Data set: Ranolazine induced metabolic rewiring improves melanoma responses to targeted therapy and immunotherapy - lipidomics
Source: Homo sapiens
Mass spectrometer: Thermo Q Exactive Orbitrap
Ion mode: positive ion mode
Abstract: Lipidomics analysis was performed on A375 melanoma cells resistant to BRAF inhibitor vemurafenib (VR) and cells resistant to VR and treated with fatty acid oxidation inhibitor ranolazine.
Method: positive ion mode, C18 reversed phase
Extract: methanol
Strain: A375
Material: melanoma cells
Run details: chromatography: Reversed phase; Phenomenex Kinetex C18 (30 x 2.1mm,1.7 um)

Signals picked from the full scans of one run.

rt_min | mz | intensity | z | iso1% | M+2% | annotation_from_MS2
0.25 | 384.9156 | 4.4e6 | - | - | - |
0.25 | 442.8743 | 4.0e6 | - | - | - |
0.25 | 444.8712 | 3.9e6 | - | - | - |
0.25 | 302.8291 | 3.5e6 | - | - | - |
0.25 | 386.9125 | 2.8e6 | - | - | - |
0.25 | 524.8776 | 2.7e6 | - | - | - |
0.25 | 176.0658 | 2.4e6 | - | - | - |
0.25 | 526.8745 | 2.3e6 | - | - | - |
0.25 | 302.9126 | 2.2e6 | - | - | - |
0.25 | 502.8300 | 2.0e6 | - | - | - |
0.25 | 360.8711 | 1.7e6 | - | - | - |
0.25 | 500.8328 | 1.6e6 | - | - | - |
0.25 | 362.8680 | 1.6e6 | - | - | - |
0.25 | 162.9509 | 1.5e6 | - | - | - |
0.25 | 584.8334 | 1.5e6 | - | - | - |
0.25 | 304.9096 | 1.4e6 | - | - | - |
0.25 | 236.8834 | 1.4e6 | - | - | - |
0.25 | 666.8359 | 1.3e6 | - | - | - |
0.25 | 582.8360 | 1.2e6 | - | - | - |
0.25 | 446.8683 | 1.1e6 | - | - | - |
0.25 | 664.8389 | 1.1e6 | - | - | - |
0.25 | 642.7918 | 1.1e6 | - | - | - |
0.25 | 285.9957 | 1.0e6 | - | - | - |
0.25 | 504.8272 | 9.4e5 | - | - | - |
0.25 | 558.7917 | 9.4e5 | - | - | - |
0.25 | 238.8805 | 9.2e5 | - | - | - |
0.25 | 528.8718 | 8.8e5 | - | - | - |
0.25 | 562.7858 | 8.7e5 | - | - | - |
0.25 | 135.0029 | 8.5e5 | - | - | - |
0.25 | 586.8307 | 7.4e5 | - | - | - |
0.25 | 746.8417 | 7.1e5 | - | - | - |
0.25 | 644.7885 | 6.9e5 | - | - | - |
0.25 | 238.8625 | 6.7e5 | - | - | - |
0.25 | 640.7947 | 6.7e5 | - | - | - |
0.25 | 502.7465 | 5.8e5 | - | - | - |
0.25 | 610.8758 | 5.7e5 | - | - | - |
0.25 | 584.7499 | 5.6e5 | - | - | - |
0.25 | 420.8091 | 5.4e5 | - | - | - |
0.25 | 364.8655 | 5.2e5 | - | - | - |
0.25 | 480.7648 | 5.1e5 | - | - | - |
0.25 | 316.0276 | 4.8e5 | - | - | - |
0.25 | 518.8040 | 4.8e5 | - | - | - |
0.25 | 500.7494 | 4.5e5 | - | - | - |
0.25 | 388.9095 | 4.5e5 | - | - | - |
0.25 | 422.8060 | 4.2e5 | - | - | - |
0.25 | 287.9927 | 3.9e5 | - | - | - |
0.25 | 504.8089 | 3.8e5 | - | - | - |
0.27 | 490.9632 | 1.1e7 | 1 | 11 | 31 |
0.27 | 408.9600 | 1.1e7 | 1 | 9 | 32 |
0.27 | 280.0920 | 9.7e6 | - | - | - |
0.27 | 260.9279 | 6.5e6 | 1 | 6 | 40 |
0.27 | 466.9188 | 6.2e6 | 1 | 9 | 68 |
0.27 | 572.9662 | 6.1e6 | 1 | 12 | 30 |
0.27 | 548.9219 | 3.7e6 | - | - | - |
0.27 | 654.9692 | 3.5e6 | 1 | 17 | 34 |
0.27 | 630.9247 | 3.1e6 | - | - | - |
0.27 | 326.9570 | 2.7e6 | - | - | - |
0.27 | 550.9191 | 2.5e6 | - | - | - |
0.27 | 736.9720 | 2.4e6 | 1 | 17 | 31 |
0.27 | 340.0719 | 2.0e6 | - | - | - |
0.27 | 712.9276 | 1.9e6 | - | - | - |
0.27 | 606.8802 | 1.8e6 | - | - | - |
0.27 | 299.0090 | 1.7e6 | - | - | - |
0.27 | 608.8782 | 1.7e6 | - | - | - |
0.27 | 632.9231 | 1.7e6 | - | - | - |
0.27 | 246.8676 | 1.7e6 | - | - | - |
0.27 | 210.0502 | 1.5e6 | - | - | - |
0.27 | 714.9250 | 1.3e6 | - | - | - |
0.27 | 688.8835 | 1.3e6 | - | - | - |
0.27 | 482.8928 | 1.3e6 | - | - | - |
0.27 | 690.8803 | 1.3e6 | - | - | - |
0.27 | 794.9306 | 1.2e6 | - | - | - |
0.27 | 298.0250 | 1.0e6 | - | - | - |
0.27 | 384.8323 | 1.0e6 | - | - | - |
0.27 | 474.0467 | 9.5e5 | - | - | - |
0.27 | 364.8293 | 9.1e5 | - | - | - |
0.27 | 772.8837 | 9.0e5 | - | - | - |
0.27 | 770.8864 | 8.9e5 | - | - | - |
0.27 | 466.8354 | 8.8e5 | - | - | - |
0.27 | 468.8980 | 8.8e5 | - | - | - |
0.27 | 796.9282 | 8.5e5 | - | - | - |
0.27 | 328.9538 | 8.5e5 | - | - | - |
0.27 | 484.8900 | 8.2e5 | - | - | - |
0.27 | 326.0562 | 7.9e5 | - | - | - |
0.27 | 630.8414 | 7.8e5 | - | - | - |
0.27 | 900.9781 | 7.5e5 | - | - | - |
0.27 | 400.8898 | 7.0e5 | - | - | - |
0.27 | 460.8448 | 6.9e5 | - | - | - |
0.27 | 328.0353 | 6.9e5 | - | - | - |
0.27 | 458.8484 | 6.8e5 | - | - | - |
0.27 | 176.0407 | 6.8e5 | - | - | - |
0.27 | 386.8292 | 6.7e5 | - | - | - |
0.27 | 444.8536 | 6.6e5 | - | - | - |
0.27 | 606.7966 | 6.5e5 | - | - | - |
0.27 | 276.9017 | 6.3e5 | - | - | - |
0.27 | 162.0501 | 6.2e5 | - | - | - |
0.27 | 470.9129 | 5.9e5 | - | - | - |
0.27 | 296.0093 | 5.7e5 | - | - | - |
0.27 | 344.8442 | 5.7e5 | - | - | - |
0.27 | 402.8865 | 5.6e5 | - | - | - |
0.27 | 468.8326 | 5.5e5 | - | - | - |
0.27 | 608.7947 | 5.2e5 | - | - | - |
0.27 | 526.7905 | 5.2e5 | - | - | - |
0.27 | 540.8513 | 5.2e5 | - | - | - |
0.27 | 442.7912 | 5.2e5 | - | - | - |
0.27 | 526.8564 | 5.0e5 | - | - | - |
0.27 | 524.7940 | 4.9e5 | - | - | - |
0.27 | 712.8443 | 4.9e5 | - | - | - |
0.27 | 204.9226 | 4.8e5 | - | - | - |
0.27 | 542.8484 | 4.7e5 | - | - | - |
0.27 | 134.0189 | 4.4e5 | - | - | - |
0.27 | 600.8075 | 4.0e5 | - | - | - |
0.27 | 446.8511 | 3.8e5 | - | - | - |
0.27 | 225.0345 | 3.8e5 | - | - | - |
0.29 | 268.9982 | 1.2e8 | 1 | 7 | 1 |
0.29 | 186.9953 | 4.4e7 | 1 | 4 | 1 |
0.29 | 433.0045 | 3.5e7 | 1 | 12 | 2 |
0.29 | 515.0077 | 2.4e7 | 1 | 14 | 3 |
0.29 | 351.0014 | 1.5e7 | 1 | 10 | 2 |
0.29 | 284.9722 | 1.3e7 | 1 | 6 | 8 |
0.29 | 597.0106 | 1.1e7 | 1 | 16 | - |
0.29 | 679.0135 | 5.2e6 | 1 | 20 | - |
0.29 | 448.9784 | 5.2e6 | - | - | - |
0.29 | 350.9180 | 4.4e6 | - | - | - |
0.29 | 202.9692 | 4.1e6 | - | - | - |
0.29 | 326.8735 | 3.5e6 | - | - | - |
0.29 | 530.9818 | 3.2e6 | 1 | 16 | - |
0.29 | 366.9754 | 2.9e6 | 1 | 8 | 9 |
0.29 | 761.0165 | 2.8e6 | - | - | - |
0.29 | 246.9331 | 2.5e6 | - | - | - |
0.29 | 506.9374 | 1.9e6 | - | - | - |
0.29 | 424.9340 | 1.8e6 | - | - | - |
0.29 | 310.0401 | 1.8e6 | - | - | - |
0.29 | 226.9878 | 1.6e6 | - | - | - |
0.29 | 843.0196 | 1.6e6 | - | - | - |
0.29 | 408.8765 | 1.6e6 | - | - | - |
0.29 | 342.8474 | 1.6e6 | - | - | - |
0.29 | 596.9275 | 1.5e6 | - | - | - |
0.29 | 328.9362 | 1.3e6 | - | - | - |
0.29 | 572.8829 | 1.2e6 | - | - | - |
0.29 | 818.9749 | 1.2e6 | - | - | - |
0.29 | 612.9843 | 1.2e6 | - | - | - |
0.29 | 228.0371 | 1.1e6 | - | - | - |
0.29 | 328.8704 | 1.1e6 | - | - | - |
0.29 | 588.9402 | 1.1e6 | - | - | - |
0.29 | 492.9421 | 9.5e5 | - | - | - |
0.29 | 254.9827 | 9.5e5 | - | - | - |
0.29 | 306.8706 | 9.1e5 | - | - | - |
0.29 | 366.8918 | 8.8e5 | - | - | - |
0.29 | 564.8957 | 8.5e5 | - | - | - |
0.29 | 654.8857 | 8.3e5 | - | - | - |
0.29 | 548.8384 | 8.2e5 | - | - | - |
0.29 | 678.9306 | 8.2e5 | - | - | - |
0.29 | 550.9003 | 7.8e5 | - | - | - |
0.29 | 508.9344 | 7.2e5 | - | - | - |
0.29 | 426.9306 | 7.0e5 | - | - | - |
0.29 | 410.8731 | 6.3e5 | - | - | - |
0.29 | 300.9462 | 6.1e5 | - | - | - |
0.29 | 646.8984 | 6.1e5 | - | - | - |
0.29 | 670.9425 | 5.7e5 | - | - | - |
0.29 | 574.9443 | 5.6e5 | - | - | - |
0.29 | 342.9311 | 5.5e5 | - | - | - |
0.29 | 318.8030 | 5.5e5 | - | - | - |
0.29 | 304.8917 | 5.5e5 | - | - | - |
0.29 | 550.8359 | 5.5e5 | - | - | - |
0.29 | 752.9454 | 5.3e5 | - | - | - |
0.29 | 492.8768 | 5.3e5 | - | - | - |
0.29 | 590.9383 | 5.2e5 | - | - | - |
0.29 | 444.7879 | 4.5e5 | - | - | - |
0.29 | 760.9339 | 4.4e5 | - | - | - |
0.29 | 231.6492 | 4.3e5 | - | - | - |
0.29 | 320.8003 | 4.0e5 | - | - | - |
0.29 | 418.9890 | 4.0e5 | - | - | - |
0.29 | 500.9914 | 3.8e5 | - | - | - |
0.29 | 424.8513 | 3.8e5 | - | - | - |
0.29 | 168.9637 | 3.6e5 | - | - | - |
0.29 | 450.0021 | 3.5e5 | - | - | - |
0.31 | 381.1305 | 1.6e8 | 1 | 22 | 3 |
0.31 | 180.9039 | 2.8e6 | - | - | - |
0.31 | 284.8888 | 2.4e6 | - | - | - |
0.31 | 292.9593 | 1.7e6 | - | - | - |
0.31 | 498.2461 | 1.3e6 | 1 | 28 | - |
0.31 | 128.9536 | 8.8e5 | - | - | - |
0.31 | 146.0188 | 6.2e5 | - | - | - |
0.31 | 374.9619 | 5.1e5 | - | - | - |
0.31 | 388.8739 | 4.8e5 | - | - | - |
0.31 | 620.9715 | 4.1e5 | - | - | - |
0.31 | 300.8625 | 3.8e5 | - | - | - |
0.31 | 396.8833 | 3.6e5 | - | - | - |
0.31 | 347.9965 | 3.5e5 | - | - | - |
0.31 | 144.9274 | 3.5e5 | - | - | - |
0.33 | 397.1046 | 2.6e8 | 1 | 22 | 6 |
0.33 | 755.2458 | 1.0e7 | 1 | 47 | 16 |
0.33 | 739.2718 | 7.5e6 | 1 | 46 | 13 | C40H44NaO12+
0.33 | 463.1335 | 2.7e6 | 1 | 23 | - |
0.33 | 147.0651 | 2.0e6 | 1 | 7 | - | C6H11O4+
0.33 | 206.0553 | 1.9e6 | - | - | - |
0.33 | 439.0889 | 9.6e5 | - | - | - |
0.33 | 512.2615 | 6.6e5 | - | - | - |
0.33 | 127.9228 | 5.6e5 | - | - | - |
0.33 | 485.1156 | 5.0e5 | - | - | - |
0.33 | 235.0965 | 4.3e5 | - | - | - |
0.33 | 403.1121 | 4.1e5 | - | - | - |
0.33 | 545.1368 | 3.6e5 | - | - | - |
0.35 | 359.1486 | 1.4e8 | 1 | 22 | 3 | C20H23O6+
0.35 | 417.2017 | 7.0e7 | 1 | 24 | 4 |
0.35 | 376.1753 | 6.0e7 | 1 | 21 | 3 | C20H26NO6+
0.35 | 253.1069 | 6.4e6 | 1 | 14 | - | C13H17O5+
0.35 | 341.1382 | 6.4e6 | 1 | 22 | - | C20H21O5+
0.35 | 267.0862 | 2.9e6 | 1 | 13 | - | C13H15O6+
0.35 | 251.0912 | 2.5e6 | 1 | 13 | - | C13H15O5+
0.35 | 425.2866 | 1.2e6 | - | - | - |
0.35 | 375.2144 | 9.9e5 | - | - | - |
0.35 | 249.0757 | 9.3e5 | - | - | - |
0.35 | 301.1410 | 8.5e5 | 1 | 20 | - |
0.35 | 413.2665 | 6.6e5 | - | - | - |
0.37 | 354.2849 | 3.2e6 | 1 | 17 | - | C17H40NO6+
0.37 | 399.3465 | 9.3e5 | 1 | 25 | - |
0.37 | 420.3313 | 7.6e5 | - | - | - |
0.37 | 391.2844 | 7.5e5 | - | - | - |
0.37 | 421.3279 | 6.2e5 | - | - | - |
0.37 | 390.1911 | 5.2e5 | 1 | 33 | - |
0.39 | 446.2534 | 1.6e6 | 1 | 26 | - |
0.39 | 404.2068 | 9.5e5 | 1 | 23 | - |
0.39 | 432.2384 | 5.1e5 | 1 | 30 | - |
0.41 | 565.3671 | 4.0e5 | 1 | 30 | - |
0.41 | 587.3489 | 3.7e5 | - | - | - |
0.52 | 154.1203 | 6.7e5 | 1 | 7 | - |
0.52 | 140.1047 | 6.6e5 | 1 | 7 | - |
0.63 | 228.2690 | 2.2e6 | 1 | 16 | 1 |
0.97 | 505.2343 | 8.3e5 | 1 | 34 | 7 |
1.10 | 256.3003 | 2.0e6 | 1 | 18 | 1 |
1.41 | 355.2849 | 2.0e6 | 1 | 23 | 2 |
1.41 | 373.2955 | 4.1e5 | 1 | 23 | - |
1.45 | 282.2796 | 9.8e5 | 1 | 20 | - |
1.45 | 300.2902 | 4.8e5 | 1 | 20 | - |
1.49 | 496.3406 | 1.9e6 | 1 | 29 | 5 | LPC 16:0, C24H50NO7P [M+H]+
1.54 | 454.2937 | 3.5e5 | 1 | 25 | - | LPE 16:0, C21H44NO7P [M+H]+
1.58 | 522.3566 | 8.2e5 | 1 | 29 | 5 | LPC 18:1, C26H52NO7P [M+H]+
1.62 | 325.2355 | 2.0e6 | 1 | 17 | - |
1.62 | 285.2429 | 1.5e6 | 1 | 20 | - | C17H33O3+
1.62 | 303.2536 | 8.6e5 | - | - | - | MG 14:0, C17H34O4 [M+H]+
1.62 | 422.3119 | 6.8e5 | 1 | 21 | - |
1.62 | 480.3097 | 5.4e5 | 1 | 34 | 6 | LPE 18:1, C23H46NO7P [M+H]+
1.69 | 438.2988 | 7.8e5 | 1 | 24 | - |
1.69 | 336.3267 | 3.7e5 | - | - | - | C22H42NO+
1.75 | 543.3446 | 4.4e5 | 1 | 34 | - |
1.80 | 524.3723 | 1.3e6 | 1 | 30 | - | LPC 18:0, C26H54NO7P [M+H]+
1.84 | 482.3249 | 1.7e6 | 1 | 27 | 5 |
1.90 | 508.3769 | 3.7e5 | 1 | 28 | - |
1.92 | 353.2662 | 1.5e8 | 1 | 21 | 3 |
1.92 | 313.2737 | 7.8e7 | 1 | 21 | 2 |
1.92 | 331.2843 | 5.0e7 | 1 | 21 | 2 |
1.92 | 683.5434 | 9.5e6 | 1 | 43 | 10 |
1.92 | 348.3111 | 8.1e6 | 1 | 21 | 3 |
1.92 | 369.2403 | 4.8e6 | 1 | 20 | 6 |
1.92 | 239.2370 | 3.4e6 | 1 | 18 | - | C16H31O+
1.92 | 691.5296 | 2.3e6 | 1 | 44 | 12 |
1.92 | 257.2475 | 2.3e6 | 1 | 19 | - |
1.92 | 299.2946 | 1.7e6 | 1 | 19 | - |
1.92 | 317.3051 | 1.5e6 | 1 | 18 | - |
1.92 | 686.5748 | 1.4e6 | 1 | 46 | 9 |
1.92 | 126.2381 | 1.3e6 | - | - | - |
1.92 | 515.3964 | 7.7e5 | 2 | 63 | - |
1.92 | 690.5328 | 6.1e5 | - | - | - |
1.92 | 159.7421 | 4.8e5 | - | - | - |
1.92 | 221.2266 | 4.6e5 | - | - | - |
1.92 | 707.5034 | 4.4e5 | 1 | 31 | - |
1.92 | 142.4260 | 3.6e5 | - | - | - |
1.95 | 727.6008 | 5.0e6 | 1 | 45 | 10 |
1.95 | 726.6041 | 1.1e6 | - | - | - |
1.95 | 466.3298 | 9.2e5 | 1 | 28 | - |
2.03 | 379.2821 | 1.5e6 | 1 | 24 | - |
2.03 | 357.3000 | 7.2e5 | 1 | 21 | - | C21H41O4+
2.03 | 339.2898 | 4.2e5 | - | - | - |
2.07 | 367.2823 | 7.0e5 | - | - | - |
2.11 | 444.3802 | 6.5e5 | 1 | 28 | - |
2.16 | 755.6321 | 7.4e5 | 1 | 46 | - |
2.16 | 711.5747 | 4.7e5 | 1 | 41 | - |
2.18 | 627.4009 | 1.3e6 | 1 | 43 | 10 |
2.18 | 401.3415 | 1.2e6 | 1 | 28 | - |
2.18 | 494.3612 | 5.7e5 | - | - | - |
2.18 | 746.5958 | 3.6e5 | - | - | - |
2.18 | 586.3751 | 3.4e5 | - | - | - |
2.20 | 381.2977 | 1.1e8 | 1 | 23 | 3 |
2.20 | 341.3053 | 4.1e7 | 1 | 23 | 3 | C21H41O3+
2.20 | 359.3158 | 3.7e7 | 1 | 24 | 3 | MG 18:0, C21H42O4 [M+H]+
2.20 | 376.3426 | 7.8e6 | 1 | 23 | 3 |
2.20 | 739.6061 | 7.6e6 | 1 | 47 | 12 |
2.20 | 397.2717 | 4.8e6 | 1 | 23 | 6 |
2.20 | 249.2537 | 3.6e6 | 1 | 13 | - |
2.20 | 783.6637 | 3.0e6 | 1 | 46 | 12 |
2.20 | 235.2382 | 2.6e6 | 1 | 12 | - |
2.20 | 267.2684 | 2.4e6 | 1 | 18 | - | C18H35O+
2.20 | 263.2695 | 1.8e6 | 1 | 14 | - |
2.20 | 285.2790 | 1.6e6 | 1 | 19 | - | C18H37O2+
2.20 | 747.5923 | 1.4e6 | 1 | 49 | 11 |
2.20 | 327.3260 | 1.2e6 | 1 | 23 | - |
2.20 | 345.3366 | 1.2e6 | 1 | 24 | - |
2.20 | 742.6395 | 6.7e5 | 1 | 56 | - |
2.20 | 782.6669 | 6.4e5 | - | - | - |
2.20 | 628.1950 | 4.1e5 | - | - | - |
2.28 | 491.3368 | 3.8e5 | 1 | 36 | - |
2.30 | 391.2844 | 4.9e7 | 1 | 27 | 4 |
2.30 | 413.2664 | 9.0e6 | 1 | 25 | 3 |
2.30 | 449.3378 | 7.8e6 | 1 | 28 | 4 |
2.30 | 279.1593 | 5.4e6 | 1 | 17 | - |
2.30 | 209.0811 | 4.2e6 | 1 | 12 | - |
2.30 | 191.0704 | 3.2e6 | 1 | 14 | - | C11H11O3+
2.30 | 478.3896 | 3.0e6 | 1 | 33 | 4 |
2.30 | 167.0340 | 2.2e6 | 1 | 9 | - |
2.30 | 429.2405 | 1.6e6 | 1 | 26 | 10 |
2.30 | 150.0268 | 1.1e6 | - | - | - |
2.30 | 803.5434 | 1.1e6 | 1 | 56 | - |
2.30 | 436.3424 | 6.6e5 | 1 | 31 | - |
2.30 | 771.5748 | 5.6e5 | - | - | - |
2.30 | 464.3739 | 5.2e5 | 1 | 35 | - |
2.30 | 492.4052 | 4.8e5 | 1 | 30 | - |
2.30 | 1356.8021 | 4.7e5 | 1 | 82 | 31 |
2.30 | 261.1487 | 3.7e5 | - | - | - |
2.32 | 371.3160 | 4.0e6 | 1 | 24 | - | Di(2-ethylhexyl) adipate, C22H42O4 [M+H]+
2.32 | 259.1906 | 3.9e5 | - | - | - |
2.35 | 1153.7212 | 7.0e5 | 1 | 70 | - |
2.37 | 655.4319 | 5.3e7 | 1 | 42 | 10 |
2.37 | 614.4056 | 1.7e7 | 1 | 39 | 9 |
2.37 | 597.3791 | 1.7e6 | 1 | 41 | 9 |
2.37 | 619.3613 | 8.7e5 | 1 | 41 | 10 |
2.37 | 670.4686 | 4.3e5 | - | - | - |
2.37 | 635.3350 | 3.9e5 | - | - | - |
2.39 | 684.4837 | 2.0e6 | 1 | 46 | - |
2.39 | 549.4880 | 4.6e5 | 1 | 39 | - |
2.39 | 714.4949 | 4.1e5 | - | - | - |
2.41 | 338.3420 | 4.3e6 | 1 | 24 | - | FA 22:1 amide, C22H43NO [M+H]+
2.41 | 409.3292 | 1.8e6 | 1 | 24 | - |
2.41 | 575.5038 | 1.0e6 | 1 | 41 | - |
2.41 | 734.4972 | 7.5e5 | 1 | 41 | - | PS 32:1, C38H72NO10P [M+H]+
2.41 | 852.5602 | 5.3e5 | 1 | 45 | - | PI 34:2, C43H79O13P [M+NH4]+
2.41 | 387.3472 | 4.2e5 | - | - | - |
2.41 | 369.3367 | 3.5e5 | - | - | - |
2.43 | 599.5040 | 8.0e5 | 1 | 40 | - |
2.43 | 760.5129 | 6.7e5 | - | - | - | PS 34:2, C40H74NO10P [M+H]+
2.43 | 876.5598 | 6.2e5 | - | - | - |
2.45 | 902.5755 | 2.3e6 | 1 | 52 | - | PI 38:5, C47H81O13P [M+NH4]+
2.45 | 625.5195 | 2.3e6 | 1 | 46 | - |
2.45 | 885.5487 | 8.2e5 | 1 | 55 | - |
2.45 | 907.5310 | 4.5e5 | 1 | 44 | - |
2.47 | 601.5195 | 5.5e5 | 1 | 44 | - |
2.47 | 566.1765 | 4.2e5 | 1 | 51 | 33 |
2.47 | 878.5747 | 3.9e5 | 1 | 41 | - |
2.47 | 810.5280 | 3.8e5 | 1 | 63 | - |
2.47 | 1181.7527 | 3.7e5 | 1 | 62 | - |
2.47 | 786.5282 | 3.5e5 | 1 | 51 | - |
2.49 | 339.2897 | 6.1e5 | 1 | 20 | - |
2.52 | 762.5280 | 6.6e6 | 1 | 45 | 12 | PS 34:1, C40H76NO10P [M+H]+
2.52 | 577.5194 | 3.9e6 | 1 | 41 | 8 | C37H69O4+
2.52 | 675.5439 | 2.7e6 | 1 | 43 | 11 | SM 32:1;O2, C37H75N2O6P [M+H]+
2.52 | 854.5754 | 1.4e6 | 1 | 52 | 17 | PI 34:1, C43H81O13P [M+NH4]+
2.54 | 678.5071 | 8.4e6 | 1 | 42 | 10 | C36H73NO8P+
2.54 | 603.5351 | 2.9e6 | 1 | 45 | - | C39H71O4+
2.54 | 880.5909 | 1.6e6 | 1 | 55 | - | PI 36:2, C45H83O13P [M+NH4]+
2.54 | 863.5644 | 8.2e5 | 1 | 56 | - | C45H83O13P [M+H]+
2.54 | 651.5350 | 5.5e5 | 1 | 46 | - |
2.54 | 928.5908 | 4.6e5 | 1 | 54 | - |
2.56 | 683.4631 | 3.5e7 | 1 | 45 | 11 |
2.56 | 642.4367 | 1.0e7 | 1 | 43 | 10 | C38H60NO7+
2.56 | 627.5350 | 6.0e6 | 1 | 44 | - |
2.56 | 904.5908 | 5.1e6 | 1 | 55 | 24 |
2.56 | 701.5592 | 4.2e6 | 1 | 44 | - | SM 34:2;O2, C39H77N2O6P [M+H]+
2.56 | 836.5436 | 3.3e6 | 1 | 63 | - |
2.56 | 788.5437 | 3.1e6 | 1 | 47 | - |
2.56 | 887.5642 | 2.3e6 | 1 | 52 | 24 |
2.56 | 712.5145 | 1.8e6 | 1 | 48 | - |
2.56 | 625.4103 | 9.4e5 | - | - | - |
2.56 | 742.5254 | 8.8e5 | 1 | 46 | - |
2.56 | 766.5606 | 7.7e5 | 1 | 51 | - |
2.56 | 812.5434 | 7.5e5 | 1 | 54 | - |
2.56 | 909.5467 | 3.9e5 | 1 | 56 | - |
2.58 | 704.5225 | 1.2e7 | 1 | 43 | - | PC 30:1, C38H74NO8P [M+H]+
2.58 | 838.5580 | 3.3e6 | 1 | 50 | - |
2.58 | 653.5505 | 6.5e5 | 1 | 48 | - |
2.58 | 930.6058 | 6.1e5 | 1 | 52 | - |
2.58 | 762.5747 | 6.0e5 | 1 | 46 | - |
2.58 | 551.5035 | 4.1e5 | - | - | - |
2.58 | 591.5349 | 3.8e5 | 1 | 42 | - |
2.58 | 666.5071 | 3.7e5 | - | - | - |
2.60 | 132.1385 | 7.5e6 | - | - | - |
2.60 | 692.5227 | 2.9e6 | 1 | 42 | 10 | PC 29:0, C37H74NO8P [M+H]+
2.60 | 689.5594 | 2.8e6 | 1 | 44 | - |
2.60 | 801.5525 | 1.9e6 | 1 | 62 | 17 |
2.60 | 842.5789 | 1.5e6 | 1 | 59 | 17 |
2.60 | 814.5586 | 1.2e6 | 1 | 50 | - |
2.60 | 776.5442 | 1.1e6 | 1 | 40 | 67 | PS 35:1, C41H78NO10P [M+H]+
2.60 | 219.1745 | 4.6e5 | - | - | - |
2.62 | 730.5382 | 8.4e6 | 1 | 44 | - |
2.62 | 629.5507 | 1.4e6 | 1 | 46 | - |
2.62 | 804.5531 | 1.1e6 | 1 | 47 | - |
2.64 | 790.5591 | 1.3e7 | 1 | 47 | 13 |
2.64 | 718.5379 | 5.2e6 | 1 | 44 | - |
2.64 | 605.5503 | 4.1e6 | 1 | 43 | 9 |
2.64 | 882.6057 | 1.5e6 | 1 | 50 | - | PI 36:1, C45H85O13P [M+NH4]+
